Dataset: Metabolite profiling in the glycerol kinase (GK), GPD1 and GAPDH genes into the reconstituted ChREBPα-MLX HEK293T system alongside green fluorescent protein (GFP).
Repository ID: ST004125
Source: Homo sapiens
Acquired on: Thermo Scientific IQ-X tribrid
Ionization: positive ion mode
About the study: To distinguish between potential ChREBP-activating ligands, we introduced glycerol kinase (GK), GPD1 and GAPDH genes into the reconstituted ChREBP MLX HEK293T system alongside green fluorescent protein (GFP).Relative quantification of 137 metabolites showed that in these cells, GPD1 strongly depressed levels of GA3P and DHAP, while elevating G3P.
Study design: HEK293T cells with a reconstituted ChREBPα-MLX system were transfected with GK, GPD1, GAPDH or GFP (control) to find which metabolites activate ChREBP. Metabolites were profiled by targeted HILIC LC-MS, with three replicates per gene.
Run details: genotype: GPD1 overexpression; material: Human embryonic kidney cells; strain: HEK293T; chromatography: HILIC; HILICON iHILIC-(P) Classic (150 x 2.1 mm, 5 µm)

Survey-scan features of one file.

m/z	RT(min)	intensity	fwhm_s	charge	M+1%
72.081	1.52	5.0e4	7	-	-
231.123	1.54	4.3e5	7	-	-
224.128	1.54	3.6e5	7	-	-
304.122	1.54	3.2e5	7	-	-
185.117	1.54	3.1e5	9	-	-
263.126	1.54	3.1e5	6	-	-
289.238	1.54	3.0e5	106	1	19
279.171	1.54	3.0e5	6	-	-
253.107	1.54	2.8e5	10	-	-
297.074	1.54	1.9e5	7	-	-
177.091	1.54	1.7e5	22	-	-
129.091	1.54	1.6e5	7	-	-
311.090	1.54	1.2e5	9	-	-
270.134	1.54	1.2e5	7	-	-
200.128	1.54	1.2e5	6	-	-
300.144	1.54	1.1e5	21	-	-
213.099	1.54	1.0e5	12	-	-
281.101	1.54	9.8e4	7	-	-
329.160	1.54	9.1e4	7	-	-
295.095	1.54	9.0e4	10	-	-
309.110	1.54	8.8e4	6	-	-
327.144	1.54	8.3e4	9	-	-
166.098	1.54	7.5e4	9	-	-
374.182	1.54	7.0e4	7	-	-
310.165	1.54	6.9e4	6	-	-
287.186	1.54	6.7e4	6	-	-
323.090	1.54	6.7e4	7	-	-
275.149	1.54	6.7e4	6	-	-
86.060	1.54	6.5e4	10	-	-
306.264	1.54	6.3e4	9	-	-
369.132	1.54	5.9e4	7	-	-
335.148	1.54	5.7e4	7	-	-
351.143	1.54	5.0e4	7	-	-
218.139	1.57	6.0e5	7	-	-
194.118	1.57	5.6e5	7	1	16
748.528	1.57	5.6e5	6	-	-
744.554	1.57	5.5e5	6	-	-
180.102	1.57	3.9e5	4	-	-
740.523	1.57	3.9e5	6	-	-
768.553	1.57	3.7e5	7	-	-
790.539	1.57	3.7e5	6	1	49
764.523	1.57	3.4e5	6	-	-
583.256	1.57	3.0e5	7	-	-
663.454	1.57	2.8e5	6	-	-
584.262	1.57	2.7e5	6	-	-
792.553	1.57	2.7e5	6	-	-
774.544	1.57	2.7e5	6	-	-
742.538	1.57	2.4e5	6	-	-
259.118	1.57	2.3e5	9	-	-
271.118	1.57	2.3e5	10	-	-
214.090	1.57	2.0e5	7	-	-
208.133	1.57	1.9e5	6	-	-
776.558	1.57	1.8e5	6	-	-
153.055	1.57	1.7e5	22	-	-
274.129	1.57	1.6e5	7	-	-
318.155	1.57	1.6e5	10	-	-
397.272	1.57	1.4e5	6	-	-
283.117	1.57	1.2e5	12	-	-
197.081	1.57	1.1e5	10	-	-
309.074	1.57	8.0e4	6	-	-
315.144	1.57	7.8e4	7	-	-
339.143	1.57	7.6e4	10	-	-
313.128	1.57	7.0e4	7	-	-
331.176	1.57	6.8e4	6	-	-
256.126	1.57	6.4e4	6	-	-
296.149	1.57	5.0e4	6	-	-
245.186	1.59	6.3e5	6	-	-
716.523	1.59	6.2e5	6	1	43
171.102	1.59	5.6e5	33	-	-
184.061	1.59	4.5e5	6	-	-
217.107	1.59	2.9e5	6	-	-
585.270	1.59	2.9e5	7	1	34
690.507	1.59	2.3e5	6	-	-
257.102	1.59	1.3e5	9	-	-
239.091	1.59	1.0e5	7	-	-
194.085	1.59	9.2e4	9	-	-
265.106	1.59	8.9e4	9	-	-
402.210	1.59	7.0e4	7	-	-
313.105	1.59	5.6e4	9	-	-
226.144	1.59	5.2e4	9	-	-
526.315	1.61	6.4e5	6	-	-
601.335	1.61	5.0e5	6	-	-
339.290	1.61	5.0e5	7	-	-
341.306	1.61	3.7e5	7	-	-
149.023	1.61	2.9e5	9	-	-
207.102	1.61	1.7e5	21	-	-
236.128	1.61	1.3e5	6	-	-
344.171	1.61	9.8e4	19	-	-
95.060	1.61	8.1e4	12	-	-
297.110	1.61	7.6e4	10	-	-
194.154	1.61	7.1e4	12	-	-
599.320	1.64	6.2e5	6	-	-
342.239	1.64	6.1e5	7	-	-
258.134	1.64	5.6e5	7	-	-
229.107	1.64	5.1e5	7	-	-
241.107	1.64	4.7e5	18	-	-
315.134	1.64	4.7e5	6	1	28
204.123	1.64	3.1e5	6	-	-
313.238	1.64	2.7e5	7	-	-
621.303	1.64	2.4e5	4	-	-
313.274	1.64	2.2e5	6	-	-
223.097	1.64	2.1e5	13	-	-
171.138	1.64	1.9e5	82	-	-
255.196	1.64	1.5e5	16	-	-
332.153	1.64	1.3e5	7	-	-
438.379	1.64	1.3e5	6	-	-
187.127	1.64	1.2e5	15	-	-
141.055	1.64	1.0e5	10	-	-
190.108	1.64	9.2e4	10	-	-
360.166	1.64	9.2e4	10	-	-
555.294	1.66	5.0e5	6	-	-
302.160	1.66	3.0e5	24	-	-
298.165	1.66	2.8e5	7	-	-
277.144	1.66	2.0e5	9	-	-
295.227	1.66	1.5e5	9	-	-
335.222	1.66	1.4e5	9	-	-
193.086	1.66	1.3e5	22	-	-
149.133	1.66	1.2e5	12	-	-
210.113	1.66	8.6e4	9	-	-
832.585	1.69	6.6e5	7	1	48
325.201	1.69	6.4e5	10	-	-
766.575	1.69	6.1e5	7	1	49
271.190	1.69	6.0e5	10	-	-
836.615	1.69	5.5e5	7	-	-
258.170	1.69	5.0e5	9	-	-
256.154	1.69	5.0e5	6	-	-
332.171	1.69	4.9e5	10	-	-
295.154	1.69	4.7e5	12	-	-
253.180	1.69	4.7e5	15	-	-
300.181	1.69	4.5e5	12	-	-
665.307	1.69	4.4e5	6	-	-
299.186	1.69	4.3e5	13	-	-
309.170	1.69	4.2e5	12	-	-
295.191	1.69	4.0e5	12	-	-
358.223	1.69	3.8e5	7	-	-
323.186	1.69	3.6e5	13	-	-
820.621	1.69	3.3e5	6	-	-
309.206	1.69	3.2e5	12	-	-
818.606	1.69	3.0e5	6	-	-
344.207	1.69	2.7e5	10	-	-
311.222	1.69	2.7e5	13	-	-
307.191	1.69	2.6e5	13	-	-
339.217	1.69	2.3e5	10	-	-
307.154	1.69	2.3e5	10	-	-
351.217	1.69	2.3e5	10	-	-
313.201	1.69	2.2e5	10	-	-
272.186	1.69	2.1e5	6	-	-
367.212	1.69	2.0e5	12	-	-
321.170	1.69	2.0e5	10	-	-
824.557	1.69	1.9e5	6	-	-
337.201	1.69	1.8e5	12	-	-
277.180	1.69	1.8e5	9	-	-
293.211	1.69	1.8e5	7	-	-
342.191	1.69	1.7e5	6	-	-
372.202	1.69	1.7e5	9	-	-
270.170	1.69	1.7e5	12	-	-
286.202	1.69	1.7e5	9	-	-
263.164	1.69	1.6e5	13	-	-
353.233	1.69	1.6e5	10	-	-
356.207	1.69	1.6e5	6	-	-
383.243	1.69	1.5e5	9	-	-
381.228	1.69	1.5e5	12	-	-
358.187	1.69	1.4e5	18	-	-
349.203	1.69	1.4e5	15	-	-
365.233	1.69	1.4e5	6	-	-
328.212	1.69	1.4e5	6	-	-
321.207	1.69	1.4e5	7	-	-
291.196	1.69	1.3e5	10	-	-
284.149	1.69	1.3e5	15	-	-
335.186	1.69	1.3e5	12	-	-
351.180	1.69	1.3e5	15	-	-
323.148	1.69	1.2e5	25	-	-
279.122	1.69	1.2e5	16	-	-
372.239	1.69	1.2e5	6	-	-
402.249	1.69	1.1e5	7	-	-
379.212	1.69	1.1e5	7	-	-
381.191	1.69	9.8e4	25	-	-
249.112	1.69	7.6e4	22	-	-
384.296	1.71	6.5e5	6	-	-
316.176	1.71	6.4e5	9	-	-
141.091	1.71	6.3e5	15	-	-
244.154	1.71	6.0e5	9	-	-
742.575	1.71	5.8e5	7	-	-
774.599	1.71	5.7e5	7	1	44
311.185	1.71	5.6e5	12	-	-
84.509	1.71	5.5e5	7	-	-
163.133	1.71	5.3e5	6	-	-
195.102	1.71	5.2e5	16	-	-
812.614	1.71	4.9e5	7	-	-
211.097	1.71	4.7e5	16	-	-
330.191	1.71	4.4e5	9	-	-
293.175	1.71	4.3e5	10	-	-
181.122	1.71	4.3e5	18	-	-
84.511	1.71	4.2e5	6	-	-
814.631	1.71	4.2e5	7	-	-
281.175	1.71	4.1e5	15	-	-
314.160	1.71	4.1e5	7	-	-
279.159	1.71	3.9e5	12	-	-
325.165	1.71	3.7e5	10	-	-
288.192	1.71	3.1e5	9	-	-
